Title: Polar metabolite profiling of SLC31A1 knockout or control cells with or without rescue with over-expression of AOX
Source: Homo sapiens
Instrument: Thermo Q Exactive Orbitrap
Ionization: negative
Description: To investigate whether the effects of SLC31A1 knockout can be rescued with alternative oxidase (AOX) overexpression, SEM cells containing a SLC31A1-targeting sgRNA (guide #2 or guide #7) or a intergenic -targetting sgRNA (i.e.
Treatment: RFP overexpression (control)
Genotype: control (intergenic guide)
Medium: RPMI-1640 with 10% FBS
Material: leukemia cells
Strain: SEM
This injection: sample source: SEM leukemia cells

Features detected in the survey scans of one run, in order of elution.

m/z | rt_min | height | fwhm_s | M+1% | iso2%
511.075 | 11.74 | 1.6e5 | 14 | - | -
118.942 | 11.74 | 1.1e5 | 14 | - | -
159.030 | 11.74 | 8.1e4 | 25 | - | -
170.995 | 11.74 | 8.0e4 | 14 | - | -
174.041 | 11.74 | 7.9e4 | 15 | - | -
409.063 | 11.74 | 6.7e4 | 6 | - | -
482.962 | 11.76 | 1.2e6 | 17 | - | -
99.009 | 11.76 | 6.7e5 | 28 | - | -
300.037 | 11.76 | 9.9e4 | 23 | - | -
539.984 | 11.76 | 6.7e4 | 11 | - | -
294.055 | 11.76 | 6.7e4 | 15 | - | -
213.982 | 11.79 | 8.2e5 | 23 | - | -
108.004 | 11.79 | 7.6e5 | 9 | - | -
351.038 | 11.79 | 6.8e5 | 11 | 13 | -
449.076 | 11.79 | 2.8e5 | 18 | 17 | -
347.027 | 11.79 | 2.5e5 | 13 | - | -
391.033 | 11.79 | 2.5e5 | 23 | - | -
320.063 | 11.79 | 2.4e5 | 18 | - | -
233.031 | 11.79 | 2.2e5 | 20 | - | -
100.988 | 11.79 | 2.2e5 | 12 | - | -
350.042 | 11.79 | 1.8e5 | 12 | - | -
153.946 | 11.79 | 1.6e5 | 9 | - | -
229.959 | 11.79 | 1.5e5 | 32 | - | -
362.052 | 11.79 | 1.2e5 | 15 | - | -
459.079 | 11.79 | 1.1e5 | 23 | - | -
379.070 | 11.79 | 8.0e4 | 11 | - | -
481.084 | 11.79 | 7.3e4 | 6 | - | -
439.054 | 11.81 | 3.0e5 | 13 | - | -
122.991 | 11.81 | 1.4e6 | 8 | - | -
151.994 | 11.81 | 4.6e5 | 8 | - | -
153.990 | 11.81 | 3.9e5 | 12 | - | -
198.060 | 11.81 | 3.2e5 | 6 | - | -
504.931 | 11.81 | 1.8e5 | 17 | - | -
118.030 | 11.81 | 9.7e4 | 20 | - | -
215.020 | 11.81 | 8.4e4 | 14 | - | -
84.009 | 11.81 | 7.8e4 | 21 | - | -
280.983 | 11.81 | 6.9e4 | 5 | - | -
197.977 | 11.84 | 8.7e5 | 9 | - | -
351.058 | 11.84 | 2.1e5 | 20 | - | -
347.063 | 11.84 | 1.0e5 | 27 | - | -
154.088 | 11.84 | 9.6e4 | 17 | - | -
290.968 | 11.84 | 8.8e4 | 12 | - | -
153.020 | 11.84 | 8.7e4 | 28 | - | -
171.030 | 11.84 | 7.9e4 | 6 | - | -
318.047 | 11.86 | 2.8e5 | 34 | - | -
305.063 | 11.86 | 1.1e5 | 8 | - | -
221.030 | 11.86 | 1.0e5 | 6 | - | -
139.004 | 11.86 | 7.8e4 | 21 | - | -
336.065 | 11.86 | 7.0e4 | 21 | - | -
197.996 | 11.89 | 9.9e5 | 18 | - | -
197.994 | 11.89 | 9.4e5 | 8 | - | -
125.007 | 11.89 | 6.4e5 | 15 | - | -
135.986 | 11.89 | 6.1e5 | 18 | - | -
154.003 | 11.89 | 5.2e5 | 18 | - | -
198.061 | 11.89 | 5.1e5 | 12 | - | -
244.047 | 11.89 | 4.5e5 | 13 | - | -
124.994 | 11.89 | 4.2e5 | 17 | - | -
198.004 | 11.89 | 3.4e5 | 54 | - | -
154.048 | 11.89 | 3.2e5 | 17 | - | -
138.986 | 11.89 | 2.7e5 | 18 | - | -
168.984 | 11.89 | 2.3e5 | 17 | - | -
312.008 | 11.89 | 1.9e5 | 46 | - | -
123.994 | 11.89 | 1.7e5 | 11 | - | -
109.041 | 11.89 | 1.6e5 | 479 | - | -
197.958 | 11.89 | 1.5e5 | 9 | - | -
137.036 | 11.89 | 1.4e5 | 385 | - | -
119.035 | 11.89 | 1.3e5 | 91 | - | -
294.994 | 11.89 | 1.3e5 | 15 | - | -
212.990 | 11.89 | 1.3e5 | 12 | - | -
438.058 | 11.89 | 1.3e5 | 9 | - | -
419.085 | 11.89 | 1.2e5 | 13 | - | -
167.989 | 11.89 | 1.2e5 | 18 | - | -
507.100 | 11.89 | 1.1e5 | 15 | - | -
497.079 | 11.89 | 1.1e5 | 65 | - | -
493.084 | 11.89 | 9.7e4 | 12 | - | -
627.109 | 11.89 | 8.6e4 | 20 | - | -
359.062 | 11.89 | 8.0e4 | 11 | - | -
625.111 | 11.89 | 8.0e4 | 12 | - | -
207.015 | 11.91 | 1.2e6 | 17 | - | -
136.994 | 11.91 | 1.1e6 | 17 | 9 | -
198.986 | 11.91 | 7.7e5 | 18 | - | -
219.969 | 11.91 | 2.3e5 | 20 | - | -
164.018 | 11.91 | 1.9e5 | 12 | - | -
96.004 | 11.91 | 1.5e5 | 18 | - | -
399.058 | 11.91 | 1.1e5 | 12 | - | -
126.986 | 11.91 | 1.0e5 | 14 | - | -
269.015 | 11.91 | 1.0e5 | 5 | - | -
138.002 | 11.91 | 9.4e4 | 6 | - | -
257.982 | 11.91 | 8.5e4 | 6 | - | -
159.066 | 11.91 | 8.3e4 | 108 | - | -
239.020 | 11.91 | 8.0e4 | 8 | - | -
107.996 | 11.91 | 7.9e4 | 8 | - | -
527.068 | 11.91 | 7.7e4 | 9 | - | -
288.036 | 11.91 | 7.5e4 | 3 | - | -
418.963 | 11.91 | 6.9e4 | 14 | - | -
249.062 | 11.91 | 6.6e4 | 5 | - | -
197.979 | 11.94 | 1.0e6 | 11 | - | -
151.994 | 11.94 | 7.4e5 | 9 | - | -
110.991 | 11.94 | 6.4e5 | 17 | - | -
421.063 | 11.94 | 6.1e5 | 15 | - | -
107.991 | 11.94 | 2.5e5 | 17 | - | -
154.994 | 11.94 | 2.2e5 | 18 | - | -
423.080 | 11.94 | 2.1e5 | 64 | - | -
405.069 | 11.94 | 2.0e5 | 41 | - | -
365.073 | 11.94 | 1.7e5 | 54 | - | -
109.007 | 11.94 | 1.4e5 | 15 | - | -
309.965 | 11.94 | 1.3e5 | 12 | - | -
229.036 | 11.94 | 1.1e5 | 18 | - | -
310.989 | 11.94 | 1.0e5 | 9 | - | -
157.015 | 11.94 | 9.8e4 | 32 | - | -
539.126 | 11.94 | 9.5e4 | 11 | - | -
154.004 | 11.96 | 5.0e5 | 12 | - | -
98.490 | 11.96 | 1.4e5 | 24 | - | -
123.995 | 11.96 | 1.4e5 | 5 | - | -
448.078 | 11.96 | 1.1e5 | 20 | - | -
110.000 | 11.96 | 9.7e4 | 14 | - | -
127.040 | 11.96 | 7.8e4 | 6 | - | -
489.089 | 11.96 | 6.8e4 | 11 | - | -
453.090 | 11.99 | 9.0e5 | 43 | 19 | 5
247.010 | 11.99 | 4.9e5 | 14 | 14 | -
212.003 | 11.99 | 3.5e5 | 134 | - | -
226.018 | 11.99 | 3.2e5 | 57 | 18 | -
469.084 | 11.99 | 2.7e5 | 21 | 22 | -
139.994 | 11.99 | 2.6e5 | 17 | - | -
153.947 | 11.99 | 2.4e5 | 8 | - | -
390.982 | 11.99 | 1.8e5 | 27 | - | -
583.117 | 11.99 | 1.7e5 | 19 | - | -
161.036 | 11.99 | 1.5e5 | 38 | - | -
154.008 | 11.99 | 1.5e5 | 5 | - | -
112.999 | 11.99 | 1.5e5 | 356 | - | -
247.046 | 11.99 | 1.3e5 | 6 | - | -
422.067 | 11.99 | 1.3e5 | 13 | - | -
201.041 | 11.99 | 1.3e5 | 34 | - | -
604.072 | 11.99 | 1.1e5 | 14 | 41 | -
187.098 | 11.99 | 8.5e4 | 8 | - | -
408.087 | 11.99 | 8.4e4 | 15 | - | -
152.036 | 11.99 | 8.1e4 | 14 | - | -
503.982 | 11.99 | 7.5e4 | 18 | - | -
408.047 | 11.99 | 7.3e4 | 12 | - | -
123.057 | 11.99 | 6.7e4 | 18 | - | -
359.026 | 12.01 | 5.5e5 | 15 | 14 | -
321.047 | 12.02 | 4.5e5 | 22 | 14 | -
338.990 | 12.02 | 3.8e5 | 19 | 12 | -
599.112 | 12.02 | 1.3e5 | 34 | - | -
171.067 | 12.02 | 1.1e5 | 193 | - | -
493.065 | 12.02 | 1.0e5 | 21 | - | -
495.081 | 12.02 | 9.2e4 | 19 | 39 | -
182.994 | 12.02 | 8.5e4 | 14 | - | -
305.063 | 12.02 | 8.2e4 | 6 | - | -
99.020 | 12.02 | 7.9e4 | 6 | - | -
297.083 | 12.02 | 7.8e4 | 10 | - | -
185.009 | 12.04 | 1.6e5 | 23 | - | -
357.047 | 12.04 | 1.3e5 | 20 | - | -
229.977 | 12.04 | 1.3e5 | 3 | - | -
449.094 | 12.04 | 1.3e5 | 26 | - | -
199.025 | 12.04 | 7.8e4 | 8 | - | -
78.959 | 12.04 | 7.7e4 | 8 | - | -
190.036 | 12.04 | 7.5e4 | 45 | - | -
230.986 | 12.04 | 6.9e4 | 6 | - | -
274.057 | 12.07 | 1.1e5 | 13 | - | -
251.470 | 12.07 | 9.9e4 | 11 | - | -
118.030 | 12.07 | 9.6e4 | 238 | - | -
112.004 | 12.07 | 7.8e4 | 8 | - | -
84.009 | 12.09 | 8.3e4 | 133 | - | -
124.017 | 12.09 | 8.2e4 | 14 | - | -
127.040 | 12.09 | 7.8e4 | 22 | - | -
183.103 | 12.09 | 7.1e4 | 15 | - | -
481.978 | 12.11 | 3.6e5 | 18 | - | -
485.023 | 12.11 | 9.3e4 | 11 | 15 | -
87.009 | 12.12 | 5.7e5 | 8 | - | -
263.041 | 12.12 | 2.2e5 | 27 | 18 | -
301.021 | 12.12 | 1.4e5 | 7 | - | -
153.945 | 12.12 | 1.2e5 | 8 | - | -
491.105 | 12.12 | 1.1e5 | 34 | - | -
157.051 | 12.12 | 7.8e4 | 199 | - | -
373.078 | 12.12 | 7.0e4 | 6 | - | -
243.015 | 12.12 | 6.8e4 | 5 | - | -
173.009 | 12.14 | 1.3e6 | 22 | - | -
461.058 | 12.14 | 8.7e5 | 17 | 21 | -
154.004 | 12.14 | 2.4e5 | 18 | - | -
197.978 | 12.14 | 2.4e5 | 9 | - | -
112.012 | 12.14 | 1.2e5 | 60 | - | -
439.074 | 12.14 | 8.5e4 | 15 | - | -
219.015 | 12.14 | 8.3e4 | 18 | - | -
185.082 | 12.14 | 7.4e4 | 347 | - | -
289.057 | 12.14 | 7.1e4 | 22 | - | -
287.041 | 12.17 | 1.7e5 | 26 | - | -
257.982 | 12.17 | 9.8e4 | 5 | - | -
465.090 | 12.17 | 7.2e4 | 31 | - | -
304.079 | 12.19 | 1.3e5 | 10 | - | -
86.025 | 12.19 | 9.8e4 | 204 | - | -
174.013 | 12.19 | 9.6e4 | 17 | - | -
78.959 | 12.19 | 7.5e4 | 37 | - | -
288.036 | 12.21 | 7.4e4 | 14 | - | -
339.058 | 12.22 | 8.4e5 | 17 | 15 | -
259.046 | 12.22 | 6.0e5 | 22 | 9 | -
362.042 | 12.22 | 4.8e5 | 22 | - | -
257.031 | 12.22 | 4.0e5 | 15 | - | -
421.044 | 12.22 | 3.4e5 | 13 | 17 | -
291.036 | 12.22 | 3.1e5 | 54 | - | -
